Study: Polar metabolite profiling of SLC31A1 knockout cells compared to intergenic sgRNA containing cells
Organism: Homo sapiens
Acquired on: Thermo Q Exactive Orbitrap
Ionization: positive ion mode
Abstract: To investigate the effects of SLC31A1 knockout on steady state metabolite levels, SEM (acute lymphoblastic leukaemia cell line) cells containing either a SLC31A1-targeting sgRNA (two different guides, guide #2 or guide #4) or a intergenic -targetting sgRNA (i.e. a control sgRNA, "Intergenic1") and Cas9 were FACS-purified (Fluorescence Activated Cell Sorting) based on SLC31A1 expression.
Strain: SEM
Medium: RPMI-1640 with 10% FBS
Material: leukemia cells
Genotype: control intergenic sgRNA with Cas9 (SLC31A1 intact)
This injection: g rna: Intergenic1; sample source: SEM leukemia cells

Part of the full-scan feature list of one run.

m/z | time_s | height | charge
135.076 | 1061 | 2.6e6 | 1
152.047 | 1066 | 1.2e6 | -
146.165 | 1073 | 2.6e6 | -
234.077 | 1078 | 3.2e6 | 1
128.947 | 1080 | 1.5e6 | -
234.917 | 1086 | 7.0e7 | -
340.881 | 1086 | 3.2e7 | 1
380.874 | 1086 | 2.0e7 | 1
446.845 | 1086 | 1.3e7 | -
424.864 | 1086 | 5.6e6 | 1
252.928 | 1086 | 3.4e6 | -
464.882 | 1086 | 3.0e6 | 1
486.864 | 1086 | 2.9e6 | -
570.846 | 1086 | 2.5e6 | 1
592.802 | 1086 | 2.2e6 | 1
676.809 | 1086 | 1.6e6 | -
636.791 | 1086 | 1.5e6 | 1
716.828 | 1086 | 1.3e6 | 1
420.866 | 1086 | 1.3e6 | -
128.953 | 1087 | 3.2e8 | 1
274.910 | 1087 | 6.3e7 | 1
168.946 | 1087 | 2.7e7 | 1
318.899 | 1087 | 7.6e6 | 1
486.838 | 1087 | 6.9e6 | 1
402.882 | 1087 | 5.9e6 | 1
296.918 | 1087 | 4.4e6 | 1
508.846 | 1087 | 2.9e6 | 1
592.828 | 1087 | 2.3e6 | 1
530.829 | 1087 | 2.3e6 | 1
658.773 | 1087 | 2.2e6 | 1
358.892 | 1087 | 2.1e6 | 1
212.936 | 1087 | 1.7e6 | -
698.791 | 1087 | 1.2e6 | -
552.810 | 1088 | 5.4e6 | 1
208.938 | 1088 | 4.6e6 | -
314.902 | 1088 | 2.9e6 | -
654.828 | 1088 | 1.9e6 | 1
632.846 | 1089 | 1.8e6 | 1
614.809 | 1089 | 1.8e6 | 1
235.921 | 1089 | 1.7e6 | -
